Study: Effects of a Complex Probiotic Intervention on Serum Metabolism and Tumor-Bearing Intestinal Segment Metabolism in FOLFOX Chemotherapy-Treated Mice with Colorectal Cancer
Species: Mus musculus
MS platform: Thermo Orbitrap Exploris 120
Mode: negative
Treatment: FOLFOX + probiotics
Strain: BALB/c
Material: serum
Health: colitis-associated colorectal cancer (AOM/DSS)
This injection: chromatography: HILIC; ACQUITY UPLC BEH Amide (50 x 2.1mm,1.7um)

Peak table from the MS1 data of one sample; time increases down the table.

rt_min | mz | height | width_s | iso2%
1.24 | 516.657 | 1.7e5 | 21 | -
1.24 | 371.075 | 1.6e5 | 4 | -
1.24 | 948.502 | 1.6e5 | 28 | -
1.24 | 803.999 | 1.6e5 | 29 | -
1.24 | 550.661 | 1.5e5 | 9 | -
1.24 | 730.666 | 1.5e5 | 15 | -
1.24 | 767.998 | 1.4e5 | 11 | -
1.24 | 227.043 | 1.4e5 | 12 | -
1.24 | 199.001 | 1.4e5 | 7 | -
1.24 | 186.983 | 1.3e5 | 12 | -
1.24 | 1024.022 | 1.3e5 | 9 | -
1.24 | 799.340 | 1.3e5 | 25 | -
1.24 | 948.247 | 1.2e5 | 13 | -
1.24 | 223.996 | 1.2e5 | 11 | -
1.24 | 781.006 | 1.1e5 | 13 | -
1.24 | 212.032 | 1.1e5 | 6 | -
1.25 | 136.028 | 1.2e6 | 6 | -
1.25 | 837.337 | 6.8e5 | 30 | 70
1.25 | 136.891 | 5.7e5 | 13 | -
1.25 | 92.025 | 4.8e5 | 7 | -
1.25 | 259.022 | 3.9e5 | 9 | -
1.25 | 184.986 | 3.9e5 | 15 | -
1.25 | 873.338 | 3.6e5 | 30 | -
1.25 | 696.662 | 3.5e5 | 29 | -
1.25 | 498.324 | 2.7e5 | 9 | -
1.25 | 172.004 | 2.6e5 | 5 | -
1.25 | 944.674 | 2.5e5 | 29 | -
1.25 | 801.337 | 2.4e5 | 30 | -
1.25 | 279.012 | 2.1e5 | 9 | -
1.25 | 198.062 | 2.0e5 | 4 | -
1.25 | 676.331 | 2.0e5 | 21 | -
1.25 | 946.674 | 2.0e5 | 28 | -
1.25 | 1017.007 | 1.9e5 | 30 | -
1.25 | 658.664 | 1.8e5 | 29 | -
1.25 | 312.225 | 1.8e5 | 13 | -
1.25 | 800.005 | 1.8e5 | 30 | -
1.25 | 819.005 | 1.7e5 | 6 | -
1.25 | 79.957 | 1.6e5 | 13 | -
1.25 | 302.065 | 1.6e5 | 5 | -
1.25 | 305.008 | 1.6e5 | 10 | -
1.25 | 931.006 | 1.4e5 | 23 | -
1.25 | 604.995 | 1.3e5 | 13 | -
1.25 | 200.032 | 1.2e5 | 10 | -
1.25 | 657.997 | 1.2e5 | 5 | -
1.25 | 464.985 | 1.1e5 | 5 | -
1.26 | 836.006 | 7.7e5 | 30 | -
1.26 | 202.108 | 3.6e5 | 6 | -
1.26 | 241.011 | 3.4e5 | 15 | -
1.26 | 229.011 | 2.3e5 | 9 | -
1.26 | 1055.006 | 2.1e5 | 28 | -
1.26 | 231.027 | 1.9e5 | 13 | -
1.26 | 112.051 | 1.8e5 | 5 | -
1.26 | 288.921 | 1.6e5 | 5 | -
1.26 | 1019.009 | 1.6e5 | 18 | -
1.26 | 261.019 | 1.5e5 | 11 | -
1.26 | 1016.342 | 1.4e5 | 5 | -
1.27 | 872.006 | 3.2e5 | 29 | -
1.27 | 499.654 | 2.7e5 | 17 | -
1.27 | 981.008 | 2.3e5 | 22 | -
1.27 | 659.996 | 2.1e5 | 16 | -
1.27 | 676.997 | 1.8e5 | 29 | -
1.27 | 642.327 | 1.8e5 | 29 | -
1.27 | 1020.006 | 1.6e5 | 17 | -
1.27 | 551.326 | 1.6e5 | 27 | -
1.27 | 819.669 | 1.5e5 | 10 | -
1.27 | 587.993 | 1.4e5 | 11 | -
1.27 | 951.016 | 1.4e5 | 4 | -
1.27 | 1013.009 | 1.4e5 | 16 | -
1.27 | 106.922 | 1.4e5 | 16 | -
1.27 | 225.023 | 1.3e5 | 3 | -
1.27 | 500.986 | 1.2e5 | 18 | -
1.27 | 354.984 | 1.2e5 | 18 | -
1.28 | 1054.675 | 2.8e5 | 29 | -
1.28 | 132.867 | 2.3e5 | 31 | -
1.28 | 946.753 | 2.1e5 | 29 | -
1.28 | 1103.018 | 2.0e5 | 29 | -
1.28 | 641.662 | 2.0e5 | 31 | -
1.28 | 157.027 | 1.9e5 | 5 | -
1.28 | 677.662 | 1.8e5 | 16 | -
1.28 | 134.865 | 1.7e5 | 31 | -
1.28 | 198.017 | 1.4e5 | 8 | -
1.28 | 675.665 | 1.4e5 | 7 | -
1.28 | 623.994 | 1.4e5 | 15 | -
1.28 | 301.981 | 1.4e5 | 20 | -
1.28 | 517.322 | 1.3e5 | 16 | -
1.29 | 257.077 | 1.3e6 | 5 | -
1.29 | 293.053 | 8.1e5 | 5 | -
1.29 | 695.330 | 4.2e5 | 31 | -
1.29 | 1049.350 | 4.0e5 | 29 | -
1.29 | 836.505 | 3.9e5 | 28 | -
1.29 | 144.969 | 3.1e5 | 31 | -
1.29 | 295.051 | 2.5e5 | 5 | -
1.29 | 803.333 | 2.0e5 | 30 | -
1.29 | 1031.017 | 1.9e5 | 29 | -
1.29 | 890.007 | 1.9e5 | 25 | -
1.29 | 1184.521 | 1.4e5 | 25 | -
1.29 | 1049.514 | 1.2e5 | 11 | -
1.29 | 292.069 | 1.2e5 | 5 | -
1.30 | 695.996 | 4.3e5 | 31 | -
1.30 | 785.000 | 4.3e5 | 31 | -
1.30 | 697.993 | 1.8e5 | 22 | -
1.30 | 1053.676 | 1.6e5 | 29 | -
1.30 | 605.661 | 1.5e5 | 16 | -
1.31 | 1051.346 | 6.4e5 | 29 | -
1.31 | 783.669 | 3.0e5 | 31 | -
1.31 | 785.500 | 1.7e5 | 27 | -
1.31 | 942.760 | 1.7e5 | 28 | -
1.31 | 941.013 | 1.6e5 | 11 | -
1.31 | 659.330 | 1.5e5 | 14 | -
1.31 | 323.089 | 1.4e5 | 3 | -
1.31 | 1030.350 | 1.2e5 | 11 | -
1.31 | 1024.511 | 1.0e5 | 3 | -
1.31 | 604.329 | 9.3e4 | 6 | -
1.32 | 1048.685 | 2.6e5 | 29 | -
1.32 | 929.005 | 2.0e5 | 31 | -
1.32 | 903.258 | 1.8e5 | 10 | -
1.34 | 1016.011 | 5.5e5 | 30 | -
1.34 | 982.673 | 3.6e5 | 29 | -
1.34 | 820.337 | 1.4e5 | 14 | -
1.34 | 1174.264 | 1.4e5 | 18 | -
1.34 | 1184.022 | 1.3e5 | 8 | -
1.34 | 587.327 | 1.3e5 | 11 | -
1.34 | 1053.507 | 1.2e5 | 13 | -
1.35 | 978.678 | 4.3e5 | 29 | -
1.35 | 932.257 | 2.4e5 | 29 | -
1.35 | 835.008 | 2.2e5 | 29 | -
1.35 | 876.001 | 1.8e5 | 19 | -
1.35 | 1170.270 | 1.5e5 | 23 | -
1.35 | 928.761 | 1.5e5 | 8 | -
1.35 | 355.983 | 1.2e5 | 17 | -
1.35 | 624.659 | 1.1e5 | 5 | -
1.35 | 303.978 | 9.9e4 | 8 | -
1.35 | 1067.259 | 9.8e4 | 7 | -
1.35 | 729.334 | 9.5e4 | 7 | -
1.36 | 1078.762 | 1.5e5 | 3 | -
1.36 | 1034.011 | 1.2e5 | 11 | -
1.36 | 786.499 | 1.2e5 | 7 | -
1.36 | 1014.345 | 9.6e4 | 9 | -
1.36 | 657.332 | 9.4e4 | 6 | -
1.37 | 229.047 | 9.3e5 | 9 | -
1.37 | 1050.681 | 5.5e5 | 31 | -
1.37 | 920.499 | 8.3e4 | 4 | -
1.38 | 979.344 | 4.7e5 | 31 | -
1.38 | 231.045 | 3.0e5 | 8 | -
1.38 | 1079.013 | 2.7e5 | 24 | -
1.38 | 932.755 | 2.7e5 | 13 | -
1.38 | 125.946 | 2.1e5 | 31 | -
1.38 | 804.665 | 1.3e5 | 9 | -
1.38 | 1049.683 | 1.1e5 | 3 | -
1.38 | 248.979 | 9.8e4 | 9 | -
1.39 | 1011.262 | 2.3e5 | 29 | -
1.39 | 1076.515 | 2.3e5 | 11 | -
1.39 | 1064.266 | 1.9e5 | 13 | -
1.39 | 201.034 | 1.0e5 | 4 | -
1.40 | 931.257 | 3.0e5 | 25 | -
1.40 | 123.949 | 2.3e5 | 29 | -
1.40 | 943.261 | 2.2e5 | 29 | -
1.40 | 518.279 | 1.5e5 | 11 | -
1.40 | 657.998 | 1.4e5 | 11 | -
1.40 | 902.758 | 1.3e5 | 12 | -
1.41 | 943.010 | 6.4e5 | 24 | -
1.41 | 1015.346 | 4.9e5 | 29 | -
1.41 | 181.036 | 4.7e5 | 5 | -
1.41 | 810.538 | 4.0e5 | 15 | -
1.41 | 838.253 | 1.5e5 | 10 | -
1.42 | 251.078 | 6.5e5 | 5 | -
1.42 | 980.010 | 5.8e5 | 30 | -
1.42 | 838.503 | 4.4e5 | 15 | -
1.42 | 904.256 | 2.2e5 | 27 | -
1.42 | 1012.760 | 2.2e5 | 28 | -
1.42 | 1158.018 | 2.0e5 | 29 | -
1.42 | 976.682 | 1.6e5 | 29 | -
1.42 | 812.537 | 1.6e5 | 9 | -
1.42 | 313.237 | 1.3e5 | 7 | -
1.42 | 837.258 | 1.2e5 | 7 | -
1.42 | 791.612 | 1.2e5 | 6 | -
1.42 | 622.663 | 1.1e5 | 8 | -
1.44 | 944.508 | 8.8e5 | 28 | -
1.44 | 1050.015 | 6.3e5 | 30 | -
1.44 | 837.004 | 5.5e5 | 30 | -
1.44 | 1017.342 | 4.9e5 | 29 | -
1.44 | 1016.677 | 4.6e5 | 30 | -
1.44 | 89.969 | 3.5e5 | 31 | -
1.44 | 932.007 | 1.4e5 | 10 | -
1.44 | 729.001 | 1.4e5 | 9 | -
1.44 | 920.003 | 1.4e5 | 19 | -
1.44 | 732.497 | 1.4e5 | 12 | -
1.44 | 1091.266 | 1.2e5 | 19 | -
1.44 | 947.338 | 1.1e5 | 8 | -
1.44 | 1132.514 | 1.0e5 | 3 | -
1.45 | 142.972 | 8.6e5 | 31 | -
1.45 | 809.534 | 8.1e5 | 15 | -
1.45 | 496.295 | 5.5e5 | 10 | 63
1.45 | 784.001 | 3.4e5 | 29 | -
1.45 | 944.258 | 3.1e5 | 30 | -
1.45 | 460.318 | 3.0e5 | 11 | -
1.45 | 1105.015 | 3.0e5 | 19 | -
1.45 | 865.596 | 2.6e5 | 13 | -
1.45 | 893.002 | 1.6e5 | 9 | -
1.45 | 1009.763 | 1.6e5 | 27 | -
1.45 | 947.750 | 1.6e5 | 11 | -
1.45 | 606.326 | 1.4e5 | 21 | -
1.45 | 839.665 | 1.4e5 | 7 | -
1.45 | 287.054 | 1.4e5 | 4 | -
1.45 | 1023.516 | 1.1e5 | 6 | -
1.45 | 1156.522 | 9.6e4 | 5 | -
1.46 | 837.565 | 1.5e6 | 13 | -
1.46 | 1079.512 | 3.1e5 | 20 | -
1.46 | 1172.766 | 2.8e5 | 9 | -
1.46 | 901.553 | 2.7e5 | 13 | -
1.46 | 871.628 | 1.8e5 | 13 | -
1.46 | 1145.765 | 1.7e5 | 28 | -
1.46 | 1076.017 | 1.6e5 | 15 | -
1.46 | 1118.763 | 1.5e5 | 5 | -
1.46 | 1066.760 | 1.3e5 | 8 | -
1.47 | 917.509 | 2.8e5 | 24 | -
1.47 | 1050.515 | 2.0e5 | 28 | -
1.47 | 897.538 | 1.5e5 | 15 | -
1.47 | 838.748 | 1.4e5 | 23 | -
1.47 | 1034.676 | 1.2e5 | 11 | -
1.47 | 587.993 | 1.1e5 | 6 | -
1.47 | 818.339 | 1.1e5 | 12 | -
1.47 | 356.982 | 1.1e5 | 6 | -
1.47 | 930.510 | 1.1e5 | 4 | -
1.48 | 838.003 | 1.0e6 | 31 | -
1.48 | 945.506 | 7.5e5 | 28 | -
1.48 | 980.676 | 5.1e5 | 30 | -
1.48 | 899.554 | 3.4e5 | 13 | -
1.48 | 1077.515 | 3.4e5 | 18 | -
1.48 | 931.757 | 2.9e5 | 28 | -
1.48 | 1011.760 | 2.5e5 | 29 | -
1.48 | 1170.771 | 2.5e5 | 9 | -
1.48 | 945.341 | 2.3e5 | 29 | -
1.48 | 866.599 | 2.3e5 | 14 | -
1.48 | 875.335 | 2.2e5 | 29 | -
1.48 | 916.010 | 2.1e5 | 15 | -
1.48 | 93.623 | 2.1e5 | 13 | -
1.48 | 93.287 | 1.8e5 | 13 | -
1.48 | 1132.014 | 1.6e5 | 10 | -
1.48 | 93.733 | 9.5e4 | 6 | -
1.49 | 944.009 | 1.1e6 | 30 | -
1.49 | 1052.678 | 5.9e5 | 31 | -
1.49 | 942.511 | 4.3e5 | 28 | -
1.49 | 871.341 | 3.2e5 | 9 | -
1.49 | 1063.764 | 2.8e5 | 14 | -
1.49 | 983.338 | 2.5e5 | 30 | -
1.49 | 1051.513 | 2.5e5 | 25 | -
1.49 | 919.005 | 2.2e5 | 28 | -
1.49 | 1031.681 | 2.0e5 | 28 | -
1.49 | 1065.264 | 1.8e5 | 18 | -
1.49 | 1104.517 | 1.7e5 | 28 | -
1.49 | 1184.022 | 1.5e5 | 5 | -
1.49 | 836.339 | 1.4e5 | 8 | -
1.49 | 1143.270 | 1.1e5 | 5 | -
1.49 | 820.337 | 1.1e5 | 5 | -
1.50 | 196.047 | 1.6e6 | 5 | -
1.50 | 158.033 | 1.5e6 | 5 | -
1.50 | 874.668 | 3.6e5 | 30 | -
1.50 | 999.637 | 3.4e5 | 5 | 45
1.50 | 730.000 | 3.3e5 | 29 | -
1.50 | 220.031 | 2.3e5 | 5 | -
1.50 | 1013.259 | 2.3e5 | 17 | -
1.50 | 891.505 | 2.1e5 | 23 | -
1.50 | 925.010 | 1.9e5 | 30 | -
1.50 | 1015.009 | 1.8e5 | 30 | -
1.50 | 984.005 | 1.7e5 | 29 | -
1.50 | 1091.766 | 1.6e5 | 17 | -
1.50 | 889.509 | 1.3e5 | 3 | -
1.50 | 1169.772 | 1.1e5 | 20 | -
1.50 | 1047.353 | 9.4e4 | 5 | -
1.51 | 140.010 | 9.9e5 | 5 | -
1.51 | 1054.009 | 4.8e5 | 29 | -
1.51 | 93.511 | 4.1e5 | 13 | -
1.51 | 927.673 | 2.5e5 | 31 | -
1.51 | 1015.678 | 1.9e5 | 28 | -
1.51 | 942.678 | 1.9e5 | 16 | -
1.51 | 1005.682 | 1.7e5 | 4 | -
1.51 | 1157.519 | 1.7e5 | 20 | -
1.51 | 1018.341 | 1.4e5 | 5 | -
1.51 | 1186.517 | 1.4e5 | 11 | -
1.51 | 519.244 | 9.8e4 | 3 | -
1.52 | 1052.012 | 7.6e5 | 30 | -
1.52 | 981.341 | 4.4e5 | 30 | -
1.52 | 982.007 | 4.1e5 | 31 | -
1.52 | 1051.013 | 4.0e5 | 30 | -
1.52 | 978.013 | 3.9e5 | 29 | -
1.52 | 813.567 | 3.0e5 | 12 | -
1.52 | 1077.016 | 2.7e5 | 24 | -
1.52 | 904.757 | 2.4e5 | 15 | -
1.52 | 916.510 | 2.4e5 | 24 | -
1.52 | 943.343 | 1.8e5 | 30 | -
1.52 | 781.671 | 1.6e5 | 21 | -
1.52 | 1037.008 | 1.5e5 | 30 | -
1.52 | 93.399 | 1.0e5 | 7 | -
1.52 | 1081.508 | 1.0e5 | 7 | -
1.53 | 945.007 | 9.7e5 | 29 | -
1.53 | 874.004 | 3.2e5 | 29 | -
1.53 | 930.260 | 2.8e5 | 27 | -
1.53 | 494.279 | 1.9e5 | 11 | -
1.53 | 1159.017 | 1.9e5 | 29 | -
1.53 | 1146.266 | 1.8e5 | 27 | -
1.53 | 900.558 | 1.7e5 | 14 | -
1.53 | 933.753 | 1.6e5 | 9 | -
1.53 | 804.666 | 1.4e5 | 6 | -
1.53 | 892.505 | 1.4e5 | 7 | -
1.53 | 1054.340 | 1.4e5 | 19 | -
1.53 | 131.071 | 1.3e5 | 11 | -
1.53 | 1078.764 | 1.2e5 | 4 | -
1.53 | 941.013 | 1.2e5 | 9 | -
1.53 | 312.225 | 1.1e5 | 5 | -
1.55 | 945.256 | 3.4e5 | 29 | -
1.55 | 731.997 | 2.7e5 | 31 | -
1.55 | 943.759 | 2.6e5 | 24 | -
1.55 | 1035.676 | 2.4e5 | 29 | -
1.55 | 905.598 | 2.2e5 | 13 | -
1.55 | 1012.014 | 2.1e5 | 17 | -
1.55 | 929.262 | 2.0e5 | 28 | -
1.55 | 1173.266 | 1.9e5 | 22 | -
1.55 | 1185.518 | 1.9e5 | 19 | -
1.55 | 1064.762 | 1.9e5 | 24 | -
1.55 | 947.252 | 1.7e5 | 27 | -
1.55 | 434.303 | 1.7e5 | 7 | -
1.55 | 1106.514 | 1.6e5 | 22 | -
1.55 | 1077.268 | 1.5e5 | 5 | -
1.55 | 875.665 | 1.4e5 | 14 | -
1.56 | 839.001 | 5.1e5 | 29 | -
1.56 | 1078.513 | 3.1e5 | 29 | -
1.56 | 1171.269 | 2.7e5 | 25 | -
1.56 | 919.504 | 2.0e5 | 21 | -
1.56 | 890.507 | 1.7e5 | 28 | -
1.56 | 1053.509 | 1.7e5 | 7 | -
1.56 | 1056.006 | 1.6e5 | 30 | -
1.56 | 907.601 | 1.5e5 | 10 | -
1.56 | 865.640 | 1.4e5 | 8 | -
1.56 | 729.001 | 1.3e5 | 7 | -
1.56 | 837.257 | 1.3e5 | 5 | -
1.56 | 782.505 | 1.3e5 | 7 | -
1.56 | 1090.268 | 1.2e5 | 5 | -
1.56 | 94.294 | 1.2e5 | 5 | -
1.56 | 819.004 | 1.2e5 | 17 | -
1.56 | 821.001 | 1.0e5 | 8 | -
1.56 | 94.070 | 9.6e4 | 5 | -
1.57 | 305.053 | 4.6e5 | 6 | -
1.57 | 1012.259 | 2.5e5 | 29 | -
1.57 | 918.007 | 2.5e5 | 29 | -
1.57 | 470.279 | 2.5e5 | 9 | -
1.57 | 94.183 | 2.3e5 | 13 | -
1.57 | 783.503 | 2.1e5 | 29 | -
1.57 | 659.330 | 2.0e5 | 7 | -
1.57 | 903.757 | 1.9e5 | 27 | -
1.57 | 1144.768 | 1.8e5 | 28 | -
1.57 | 1103.518 | 1.7e5 | 21 | -
1.57 | 903.259 | 1.7e5 | 9 | -
1.57 | 1025.012 | 1.6e5 | 13 | -
1.57 | 980.343 | 1.5e5 | 30 | -
1.57 | 797.652 | 1.5e5 | 7 | -
1.57 | 871.684 | 1.3e5 | 8 | -
1.57 | 795.639 | 1.1e5 | 5 | -
1.58 | 946.505 | 5.7e5 | 25 | -
1.58 | 815.581 | 5.2e5 | 13 | -
1.58 | 942.012 | 4.4e5 | 29 | -
1.58 | 1034.344 | 3.2e5 | 29 | -
1.58 | 731.498 | 2.4e5 | 29 | -
1.58 | 729.500 | 2.2e5 | 7 | -
1.58 | 472.276 | 1.9e5 | 7 | -
1.58 | 93.959 | 1.8e5 | 13 | -
1.58 | 1184.022 | 1.4e5 | 7 | -
1.58 | 921.570 | 1.4e5 | 9 | -
1.58 | 307.050 | 1.4e5 | 5 | -
1.58 | 981.673 | 1.3e5 | 10 | -
1.58 | 623.328 | 1.3e5 | 8 | -
1.58 | 730.666 | 1.3e5 | 6 | -
1.58 | 732.997 | 1.2e5 | 5 | -
1.58 | 972.507 | 1.1e5 | 5 | -
1.58 | 500.986 | 1.0e5 | 3 | -
1.58 | 852.652 | 8.7e4 | 5 | -
1.59 | 1014.681 | 4.6e5 | 29 | -
1.59 | 87.972 | 4.6e5 | 31 | -
1.59 | 1053.010 | 3.7e5 | 29 | -
1.59 | 1010.264 | 2.4e5 | 27 | -
1.59 | 929.759 | 2.2e5 | 29 | -
1.59 | 933.256 | 2.0e5 | 27 | -
1.59 | 1173.765 | 1.7e5 | 24 | -
1.59 | 108.919 | 1.4e5 | 7 | -
1.59 | 500.320 | 1.2e5 | 7 | -
1.59 | 1081.512 | 9.5e4 | 5 | -
1.60 | 833.629 | 5.7e5 | 15 | -
1.60 | 1018.008 | 3.9e5 | 30 | -
1.60 | 1035.011 | 3.3e5 | 29 | -
1.60 | 977.347 | 2.2e5 | 29 | -
1.60 | 1105.514 | 1.9e5 | 27 | -
1.60 | 1064.265 | 1.8e5 | 5 | -
1.60 | 799.506 | 1.5e5 | 5 | -
1.60 | 916.010 | 1.4e5 | 5 | -
1.60 | 839.256 | 1.4e5 | 7 | -
1.60 | 889.507 | 1.3e5 | 5 | -
1.61 | 917.009 | 2.8e5 | 25 | -
1.61 | 730.499 | 2.2e5 | 26 | -
1.61 | 892.004 | 1.7e5 | 27 | -
1.61 | 301.981 | 8.8e4 | 5 | -
